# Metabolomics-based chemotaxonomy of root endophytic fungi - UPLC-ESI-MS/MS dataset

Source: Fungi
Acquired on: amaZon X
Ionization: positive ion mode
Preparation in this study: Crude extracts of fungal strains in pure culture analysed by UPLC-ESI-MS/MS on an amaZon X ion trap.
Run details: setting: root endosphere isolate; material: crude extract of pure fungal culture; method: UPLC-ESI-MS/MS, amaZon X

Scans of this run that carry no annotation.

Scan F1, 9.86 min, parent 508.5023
BIG PEAKS [over 30%]: [362.0374 364.1892 490.1868 491.1764 492.1705]
MID-SIZE PEAKS [5 to 30%]: [325.9663 344.0342 360.0893 396.1067 471.0995]

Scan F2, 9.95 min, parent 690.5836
BIG PEAKS [over 30%]: [298.0856 327.1203 328.0930 342.0577 523.1185 538.1933 628.2093 629.2794 672.2437]
MID-SIZE PEAKS [5 to 30%]: [372.1185]

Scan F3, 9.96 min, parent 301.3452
BIG PEAKS [over 30%]: [199.0982 215.1972 255.1891 259.1104 283.1829]
MID-SIZE PEAKS [5 to 30%]: [119.1230 179.0992 256.2164 257.2076 273.2122]

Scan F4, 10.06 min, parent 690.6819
BIG PEAKS [over 30%]: [589.2120 643.0396 644.2883 671.2335 672.2325 673.2391 674.2643]
MID-SIZE PEAKS [5 to 30%]: [371.1409 590.1772 645.3792]

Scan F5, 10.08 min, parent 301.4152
BIG PEAKS [over 30%]: [255.1997 259.1229 283.1712]
MID-SIZE PEAKS [5 to 30%]: [159.1172 161.1690 199.1054 207.1912 257.2197 282.1317 284.3000]

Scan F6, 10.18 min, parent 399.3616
BIG PEAKS [over 30%]: [199.0421 299.1185]
MID-SIZE PEAKS [5 to 30%]: [296.2730 364.1306 380.1405 381.1903 382.1768]
SMALL PEAKS [up to 5%]: [234.0205 372.1733 379.1920]

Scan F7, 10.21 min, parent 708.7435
BIG PEAKS [over 30%]: [587.3787 689.3405 690.2798 691.2569]
MID-SIZE PEAKS [5 to 30%]: [647.4285 661.1633 663.1178 672.2889 673.2408 692.3445]

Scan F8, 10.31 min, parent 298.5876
BIG PEAKS [over 30%]: [131.1375 180.9281 185.9331 221.0974 253.1932 269.1193 271.1469 279.2095 279.9877 282.2324]

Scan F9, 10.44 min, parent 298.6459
BIG PEAKS [over 30%]: [225.0563 268.1798 271.1193 279.1402 281.2418 282.1511 283.0167]
MID-SIZE PEAKS [5 to 30%]: [133.0799 263.2233 280.9927]

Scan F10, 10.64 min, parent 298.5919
BIG PEAKS [over 30%]: [176.9595 253.0255 268.2678 279.1665]
MID-SIZE PEAKS [5 to 30%]: [185.9280 251.9907 278.2239 280.1437 280.9982 282.3342]

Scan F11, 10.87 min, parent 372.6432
BIG PEAKS [over 30%]: [120.1399 228.1246 283.2838 328.3397]
MID-SIZE PEAKS [5 to 30%]: [227.0817 329.3566 353.1730 354.3495 355.2000 357.0820]

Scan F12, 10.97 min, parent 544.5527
BIG PEAKS [over 30%]: [377.3055]
MID-SIZE PEAKS [5 to 30%]: [175.1303 269.2030 378.2549 393.2995 394.2925 411.2714 412.2680]

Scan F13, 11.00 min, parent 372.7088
BIG PEAKS [over 30%]: [224.1020 225.9973 353.3025 354.1352 355.0739]
MID-SIZE PEAKS [5 to 30%]: [120.0997 207.9962 268.2177 283.2096 327.1850]

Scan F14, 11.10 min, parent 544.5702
BIG PEAKS [over 30%]: [377.3349]
MID-SIZE PEAKS [5 to 30%]: [175.0869 378.2702 393.2932 411.2638 463.2411 525.3422 526.3000 527.3778 529.2837]

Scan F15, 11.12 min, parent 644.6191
BIG PEAKS [over 30%]: [627.3420]
MID-SIZE PEAKS [5 to 30%]: [257.1543 301.2286 459.2357 539.3004 625.4373 626.4157 628.3245]
SMALL PEAKS [up to 5%]: [221.0735]

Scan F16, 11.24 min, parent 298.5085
BIG PEAKS [over 30%]: [158.8051 187.0146 233.1729 240.0841 257.0573 269.2155 279.1521 279.9970 293.3344]
MID-SIZE PEAKS [5 to 30%]: [186.1664]

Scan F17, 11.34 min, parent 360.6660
BIG PEAKS [over 30%]: [268.3210]
MID-SIZE PEAKS [5 to 30%]: [269.3236 333.1297 341.2984 342.1865]

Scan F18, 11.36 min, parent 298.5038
BIG PEAKS [over 30%]: [111.1398 183.0919 186.0167 227.8351 263.2288 278.0472 279.0060 279.2308 279.9316 281.1821]

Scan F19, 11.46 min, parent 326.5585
BIG PEAKS [over 30%]: [133.0843 231.9906 239.1780 263.1618 265.2222 282.2593 283.8970 299.0840 308.1205 309.3539]

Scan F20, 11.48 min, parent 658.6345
BIG PEAKS [over 30%]: [459.2364]
MID-SIZE PEAKS [5 to 30%]: [460.2227 641.2738]
SMALL PEAKS [up to 5%]: [221.0990 371.1726 415.3022]

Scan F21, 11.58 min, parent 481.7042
BIG PEAKS [over 30%]: [355.2028]
MID-SIZE PEAKS [5 to 30%]: [283.1566 356.1875 465.2741]
SMALL PEAKS [up to 5%]: [357.1991]

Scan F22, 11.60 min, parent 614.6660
BIG PEAKS [over 30%]: [415.2037 597.2872]
MID-SIZE PEAKS [5 to 30%]: [327.1281 371.2479 416.1914 595.1605 598.2150]
SMALL PEAKS [up to 5%]: [177.0757 221.0468]

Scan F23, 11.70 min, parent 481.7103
BIG PEAKS [over 30%]: [355.2077]
MID-SIZE PEAKS [5 to 30%]: [283.1409 356.1957 465.2389]

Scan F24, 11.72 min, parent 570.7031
BIG PEAKS [over 30%]: [371.1806 553.3121]
MID-SIZE PEAKS [5 to 30%]: [177.0123 221.0927 372.1713 552.0216 552.3036 554.3490]
SMALL PEAKS [up to 5%]: [465.3047 551.3338]

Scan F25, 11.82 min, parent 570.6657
BIG PEAKS [over 30%]: [553.3374]
MID-SIZE PEAKS [5 to 30%]: [315.1972 371.2162 554.3157]
SMALL PEAKS [up to 5%]: [372.2399]

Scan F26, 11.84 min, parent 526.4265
BIG PEAKS [over 30%]: [509.3134]
MID-SIZE PEAKS [5 to 30%]: [327.1660 510.3039]
SMALL PEAKS [up to 5%]: [315.2568]

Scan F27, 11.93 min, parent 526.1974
BIG PEAKS [over 30%]: [327.1652 509.3244 510.3037]
MID-SIZE PEAKS [5 to 30%]: [328.1573 495.1748 508.6526]
SMALL PEAKS [up to 5%]: [315.2648]

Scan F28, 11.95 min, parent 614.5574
BIG PEAKS [over 30%]: [415.2318 597.3270]
MID-SIZE PEAKS [5 to 30%]: [177.0893 315.1774 571.3171 579.2578 595.3155 595.9099 596.3483 598.3419]

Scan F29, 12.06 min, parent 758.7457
BIG PEAKS [over 30%]: [501.3257 585.2654 710.7983 722.3414 738.4047 738.6018 739.2021 739.4580 740.5026 741.3640]

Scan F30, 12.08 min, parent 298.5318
BIG PEAKS [over 30%]: [109.1154 177.0912 279.1153 283.1134]
MID-SIZE PEAKS [5 to 30%]: [183.1835 198.9282 201.0644 225.1780 229.9906 281.9817]

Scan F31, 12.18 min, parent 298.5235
BIG PEAKS [over 30%]: [254.0840 255.1154 279.1802]
MID-SIZE PEAKS [5 to 30%]: [111.1050 172.2091 181.1785 187.1470 263.3032 274.8657 282.0531]

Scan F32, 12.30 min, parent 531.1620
BIG PEAKS [over 30%]: [235.1629 243.0399 307.0759 397.1494 411.1343]
MID-SIZE PEAKS [5 to 30%]: [220.1109 236.1360 412.1664 433.1892 495.3094]

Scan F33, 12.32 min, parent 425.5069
BIG PEAKS [over 30%]: [407.2457]
MID-SIZE PEAKS [5 to 30%]: [285.1476 301.1817 312.3420 340.2373 380.3380 381.2716 406.2680 408.2622 409.2849]

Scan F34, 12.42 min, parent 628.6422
BIG PEAKS [over 30%]: [611.3392]
MID-SIZE PEAKS [5 to 30%]: [221.1077 285.0274 329.2888 415.1914 567.3259 612.3333]
SMALL PEAKS [up to 5%]: [309.1931 397.1831 524.3109]

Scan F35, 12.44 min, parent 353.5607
BIG PEAKS [over 30%]: [334.1199]
MID-SIZE PEAKS [5 to 30%]: [123.1470 199.0217 278.1468 285.0068 305.1522 317.1697 333.2591 335.1893 346.6781]

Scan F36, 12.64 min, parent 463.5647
BIG PEAKS [over 30%]: [355.1887]
MID-SIZE PEAKS [5 to 30%]: [356.1932 445.2862 447.2224]
SMALL PEAKS [up to 5%]: [446.2366]

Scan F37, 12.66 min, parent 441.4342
BIG PEAKS [over 30%]: [315.1977]
MID-SIZE PEAKS [5 to 30%]: [316.2220 422.2220 423.2695 424.2722]

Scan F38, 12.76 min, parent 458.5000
BIG PEAKS [over 30%]: [201.1102 245.1065 247.1315 366.4394 397.3834 421.2405 439.2665 440.2692 441.3097]
MID-SIZE PEAKS [5 to 30%]: [229.0641]

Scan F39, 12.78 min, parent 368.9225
BIG PEAKS [over 30%]: [144.1469 175.1140 286.0845 324.3219 326.9262 345.0259 346.4211 351.0613 351.3018]
MID-SIZE PEAKS [5 to 30%]: [333.1788]

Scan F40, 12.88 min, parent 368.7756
BIG PEAKS [over 30%]: [324.3680 349.2905]
MID-SIZE PEAKS [5 to 30%]: [311.1907 322.0236 322.8349 326.1065 327.1842 350.2500 351.2133 354.9338]

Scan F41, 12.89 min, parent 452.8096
BIG PEAKS [over 30%]: [312.3620]
MID-SIZE PEAKS [5 to 30%]: [239.0620 310.3826 313.3428 434.7770 435.2664 436.2781]
SMALL PEAKS [up to 5%]: [434.2939]

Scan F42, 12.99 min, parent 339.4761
BIG PEAKS [over 30%]: [303.3094 321.2998]
MID-SIZE PEAKS [5 to 30%]: [185.1363 199.1302 213.1822 227.1566 241.2340 255.2118 269.2464 322.3013]

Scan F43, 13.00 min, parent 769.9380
BIG PEAKS [over 30%]: [309.1450 325.0764 411.2507 489.3138 495.4075 513.2771 515.3303 541.0530 751.2736 753.3043]

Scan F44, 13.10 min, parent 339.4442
BIG PEAKS [over 30%]: [125.0224 191.1886 303.3284 304.3062 321.1313 321.3519 322.3247]
MID-SIZE PEAKS [5 to 30%]: [213.2166 254.2387 277.8342]

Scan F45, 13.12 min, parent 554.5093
BIG PEAKS [over 30%]: [537.3711]
MID-SIZE PEAKS [5 to 30%]: [327.1633 343.2127 538.3089 539.3796]

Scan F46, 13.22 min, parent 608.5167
BIG PEAKS [over 30%]: [309.2816 497.2370 591.3147]
MID-SIZE PEAKS [5 to 30%]: [310.2499 479.2626 498.2565 592.2711]
SMALL PEAKS [up to 5%]: [461.2488]

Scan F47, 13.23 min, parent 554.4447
BIG PEAKS [over 30%]: [537.3562]
MID-SIZE PEAKS [5 to 30%]: [327.1909 343.1312 361.0880 371.1800 507.3713 535.3500 536.4721 538.3104 539.3854]

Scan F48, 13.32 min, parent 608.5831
BIG PEAKS [over 30%]: [309.3065 591.3037]
MID-SIZE PEAKS [5 to 30%]: [310.3040 355.0548 495.2302 496.2192 497.2134 589.3475 590.3551 592.3260]

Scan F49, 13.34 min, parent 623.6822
BIG PEAKS [over 30%]: [511.2176 512.2075]
MID-SIZE PEAKS [5 to 30%]: [493.2502 513.2046]
SMALL PEAKS [up to 5%]: [494.2372]

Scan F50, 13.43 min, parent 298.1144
BIG PEAKS [over 30%]: [106.1084 134.1151 146.1158 148.1529 170.1468 224.2087 238.2338 250.8031 278.7871 279.1221]

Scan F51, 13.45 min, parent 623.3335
BIG PEAKS [over 30%]: [511.1670]
MID-SIZE PEAKS [5 to 30%]: [493.1957 494.2126 512.2053 513.2194 593.3203 605.2597]

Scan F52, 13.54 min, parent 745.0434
BIG PEAKS [over 30%]: [463.2690 464.3033 566.3064 727.4512]
MID-SIZE PEAKS [5 to 30%]: [313.1014 355.1920 489.2840 503.2719 566.8695 728.2820]

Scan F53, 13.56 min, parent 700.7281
BIG PEAKS [over 30%]: [683.4183]
MID-SIZE PEAKS [5 to 30%]: [313.2271 357.2556 459.2247 595.3445 639.2881 682.8203 684.4333]
SMALL PEAKS [up to 5%]: [415.2450]

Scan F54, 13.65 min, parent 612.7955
BIG PEAKS [over 30%]: [595.3910]
MID-SIZE PEAKS [5 to 30%]: [313.2772 357.1606 371.2022 596.2696]
SMALL PEAKS [up to 5%]: [307.3053 507.3073]

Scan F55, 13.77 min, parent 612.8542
BIG PEAKS [over 30%]: [283.2801 595.3740]
MID-SIZE PEAKS [5 to 30%]: [255.1981 307.3192 355.0124 356.0386 357.0831 415.2410 596.3065 597.4024]

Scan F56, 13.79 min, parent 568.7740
BIG PEAKS [over 30%]: [551.3827 552.3301]
MID-SIZE PEAKS [5 to 30%]: [327.1383 371.1515 549.3640 553.2894]
SMALL PEAKS [up to 5%]: [269.3027 552.9828]

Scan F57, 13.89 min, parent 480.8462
BIG PEAKS [over 30%]: [463.3708 464.3399 465.3406]
MID-SIZE PEAKS [5 to 30%]: [283.1116 462.3433]
SMALL PEAKS [up to 5%]: [435.3172 461.3697 462.8800]

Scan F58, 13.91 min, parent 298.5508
BIG PEAKS [over 30%]: [145.1468 167.1154 177.0618 178.8970 187.0305 209.0845 242.8032 263.0844 279.8348 281.0858]

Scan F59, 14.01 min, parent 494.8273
BIG PEAKS [over 30%]: [270.3248]
MID-SIZE PEAKS [5 to 30%]: [242.2419 298.3381 477.3253]

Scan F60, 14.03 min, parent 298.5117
BIG PEAKS [over 30%]: [279.3250]
MID-SIZE PEAKS [5 to 30%]: [149.1159 195.2093 236.9979 250.7720 252.8655 266.1155 271.8510 280.2407 281.1851]

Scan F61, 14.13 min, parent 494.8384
BIG PEAKS [over 30%]: [270.3227 283.1451 477.3485 479.3484]
MID-SIZE PEAKS [5 to 30%]: [177.1127 271.2623 475.3327 476.2910 478.1129 478.3213]

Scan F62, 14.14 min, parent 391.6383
BIG PEAKS [over 30%]: [149.0266 279.1038]
MID-SIZE PEAKS [5 to 30%]: [150.0417 167.0214]
SMALL PEAKS [up to 5%]: [260.1740 278.2567]

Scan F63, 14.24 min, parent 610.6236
BIG PEAKS [over 30%]: [355.0339]
MID-SIZE PEAKS [5 to 30%]: [268.9341 284.9704 355.9995 357.0160]

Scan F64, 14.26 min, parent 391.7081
BIG PEAKS [over 30%]: [149.0230 167.0008 279.0265]
MID-SIZE PEAKS [5 to 30%]: [150.0645 195.1154 251.0035 260.0338 375.2747]
SMALL PEAKS [up to 5%]: [267.1166 331.0587]

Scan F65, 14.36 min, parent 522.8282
BIG PEAKS [over 30%]: [270.3096 298.3654]
MID-SIZE PEAKS [5 to 30%]: [299.3667 505.2546 507.4088]
SMALL PEAKS [up to 5%]: [271.1481]

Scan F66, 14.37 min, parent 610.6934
BIG PEAKS [over 30%]: [354.9999 356.0279]
MID-SIZE PEAKS [5 to 30%]: [268.9223 284.9702 357.0317]

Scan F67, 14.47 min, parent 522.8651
BIG PEAKS [over 30%]: [270.3312 298.3538]
MID-SIZE PEAKS [5 to 30%]: [269.1581 283.1506 296.2930 299.3240 349.2980 504.1334 505.2515 507.2893]

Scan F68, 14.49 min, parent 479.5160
BIG PEAKS [over 30%]: [197.0748 461.2574]
MID-SIZE PEAKS [5 to 30%]: [198.0827 375.2519 427.4097 434.2805 435.2411 462.3205 463.0340 463.3105]

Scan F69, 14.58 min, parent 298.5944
BIG PEAKS [over 30%]: [125.1467 153.0529 157.1149 175.2121 224.9593 233.1783 251.0867 278.0530 279.1984 280.1461]

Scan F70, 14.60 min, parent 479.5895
BIG PEAKS [over 30%]: [197.1234 461.2936 462.3266 463.3181]
MID-SIZE PEAKS [5 to 30%]: [391.3264 433.2386 435.2974 449.2180 460.3539 460.9652]

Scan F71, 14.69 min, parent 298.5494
BIG PEAKS [over 30%]: [144.1470 177.1782 196.1781 204.1465 220.2198 228.1471 268.2117 280.2091]
MID-SIZE PEAKS [5 to 30%]: [212.0827 231.2404]

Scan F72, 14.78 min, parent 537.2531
BIG PEAKS [over 30%]: [255.1535]
MID-SIZE PEAKS [5 to 30%]: [197.0622 213.0863 256.1683 491.3352 518.1038 518.3671 519.3634 520.3543]
SMALL PEAKS [up to 5%]: [493.2236]

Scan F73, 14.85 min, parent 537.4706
BIG PEAKS [over 30%]: [255.1353]
MID-SIZE PEAKS [5 to 30%]: [197.1438 213.0282 256.1074 519.3268 520.3394]

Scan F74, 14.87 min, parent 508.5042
BIG PEAKS [over 30%]: [491.3602 492.3874]
MID-SIZE PEAKS [5 to 30%]: [493.3479]

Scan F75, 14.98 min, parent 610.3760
BIG PEAKS [over 30%]: [355.0193]
MID-SIZE PEAKS [5 to 30%]: [268.9510 284.9595 356.0456 357.0097 591.4525]

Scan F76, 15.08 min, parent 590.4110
BIG PEAKS [over 30%]: [323.3243 573.2842]
MID-SIZE PEAKS [5 to 30%]: [324.2918 573.8425 574.3400]
SMALL PEAKS [up to 5%]: [571.3544]

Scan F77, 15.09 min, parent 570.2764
BIG PEAKS [over 30%]: [313.1725 371.1971 553.3168]
MID-SIZE PEAKS [5 to 30%]: [255.1859 271.1668 314.2339 551.1736 552.2410 552.9421 554.3292]

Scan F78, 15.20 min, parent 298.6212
BIG PEAKS [over 30%]: [133.1633 158.1776 182.9594 206.8025 243.0527 263.0223 268.2662 279.1469 280.1776 281.8657]

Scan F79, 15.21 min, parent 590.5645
BIG PEAKS [over 30%]: [323.2886 573.2920]
MID-SIZE PEAKS [5 to 30%]: [255.2198 324.2796 572.6919 574.2815 575.0374]
SMALL PEAKS [up to 5%]: [291.1303]

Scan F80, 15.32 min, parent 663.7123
BIG PEAKS [over 30%]: [551.2928 552.2600 607.3126]
MID-SIZE PEAKS [5 to 30%]: [495.2647 496.2682 497.2567 553.2729 608.3037]

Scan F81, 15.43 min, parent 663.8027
BIG PEAKS [over 30%]: [551.2760 552.3065 607.3329]
MID-SIZE PEAKS [5 to 30%]: [495.2711 496.2738 608.2501 609.2828]
SMALL PEAKS [up to 5%]: [553.2096]

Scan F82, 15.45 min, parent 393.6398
BIG PEAKS [over 30%]: [268.1624]
MID-SIZE PEAKS [5 to 30%]: [211.1098 251.1610 253.1419 267.1708 269.1431 309.1912 335.3037]
SMALL PEAKS [up to 5%]: [199.0733 227.1540]

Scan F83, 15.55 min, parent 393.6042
BIG PEAKS [over 30%]: [268.1730 269.1549]
MID-SIZE PEAKS [5 to 30%]: [199.1051 211.1276 251.1699 267.1458 309.2087 335.2508 375.2776 377.2409]

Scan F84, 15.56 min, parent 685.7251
BIG PEAKS [over 30%]: [309.2697 428.9679 429.9315 669.4138]
MID-SIZE PEAKS [5 to 30%]: [355.1300 427.2717 431.2544 537.5144 570.4263 669.7690]

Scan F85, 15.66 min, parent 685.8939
BIG PEAKS [over 30%]: [309.2690 429.0204 429.9941 515.3297 668.3149]
MID-SIZE PEAKS [5 to 30%]: [307.3159 371.2332 431.0351 489.3085 669.4769]

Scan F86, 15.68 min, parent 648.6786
BIG PEAKS [over 30%]: [323.2866 631.2853]
MID-SIZE PEAKS [5 to 30%]: [255.2170 324.3387 363.3030 527.3535 629.5049 630.3674 632.2258]
SMALL PEAKS [up to 5%]: [233.1760]

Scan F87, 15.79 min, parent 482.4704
BIG PEAKS [over 30%]: [283.1517 465.2989]
MID-SIZE PEAKS [5 to 30%]: [284.1637 464.3593 466.2789]
SMALL PEAKS [up to 5%]: [177.0696]

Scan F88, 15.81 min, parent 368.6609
BIG PEAKS [over 30%]: [312.3510 324.3343]
MID-SIZE PEAKS [5 to 30%]: [255.1314 268.0240 293.0532 313.3398 322.2302 349.1645 350.2632 351.2557]

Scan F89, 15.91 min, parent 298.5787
BIG PEAKS [over 30%]: [111.1007 145.0849 177.0533 194.9594 238.1156 279.1476 280.1974 281.1993]
MID-SIZE PEAKS [5 to 30%]: [216.9285 255.0839]

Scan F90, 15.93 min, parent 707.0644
BIG PEAKS [over 30%]: [323.3043 607.3184 639.4192 663.4012 689.3866]
MID-SIZE PEAKS [5 to 30%]: [324.3328 551.3083 688.4784 690.4345 701.4652]

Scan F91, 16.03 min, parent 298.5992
BIG PEAKS [over 30%]: [133.0531 164.0216 210.9593 256.2407 268.3283 269.2407 279.8976 280.0902 280.3121 281.0764]

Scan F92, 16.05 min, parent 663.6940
BIG PEAKS [over 30%]: [551.2940 552.2728 607.3241]
MID-SIZE PEAKS [5 to 30%]: [495.2905 496.2679 553.2855 608.3053]

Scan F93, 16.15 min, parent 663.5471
BIG PEAKS [over 30%]: [551.2672 552.2783 607.3066]
MID-SIZE PEAKS [5 to 30%]: [297.2755 495.2374 496.2638 608.3011 650.8698]
SMALL PEAKS [up to 5%]: [283.3028 311.3163]

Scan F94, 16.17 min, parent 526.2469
BIG PEAKS [over 30%]: [327.1638 509.3144]
MID-SIZE PEAKS [5 to 30%]: [283.1836 297.3271 315.2154 328.1740 507.3426 508.3416 508.8159 510.2757]

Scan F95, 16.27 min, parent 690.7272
BIG PEAKS [over 30%]: [323.2899 517.3435]
MID-SIZE PEAKS [5 to 30%]: [324.2996 405.2154 406.2117 441.2198 503.2399 518.3059 559.3447 671.4494]

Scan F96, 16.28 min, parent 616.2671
BIG PEAKS [over 30%]: [281.2293 309.2800 415.1977 597.3784 598.3806]
MID-SIZE PEAKS [5 to 30%]: [282.2753 283.2515 310.2595 416.1953 599.3625]

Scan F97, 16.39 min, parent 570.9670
BIG PEAKS [over 30%]: [281.2614 323.3002 371.1917 553.3259]
MID-SIZE PEAKS [5 to 30%]: [267.2301 283.1982 309.2923 372.2307 554.3262 555.3381]

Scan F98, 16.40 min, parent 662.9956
BIG PEAKS [over 30%]: [495.2385 496.2521 551.2653 552.2888 607.3274]
MID-SIZE PEAKS [5 to 30%]: [233.0354 291.1182 489.2903 608.3278 651.2502]

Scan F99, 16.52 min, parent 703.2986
BIG PEAKS [over 30%]: [503.2084 569.3385 684.3815 701.4800]
MID-SIZE PEAKS [5 to 30%]: [285.0714 419.0621 419.2428 428.9034 476.9112 685.4893]

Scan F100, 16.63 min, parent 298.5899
BIG PEAKS [over 30%]: [153.9911 255.1249 261.2094 280.9323 281.9901]
MID-SIZE PEAKS [5 to 30%]: [198.9368 240.1782 263.0611 270.2720 280.1140]
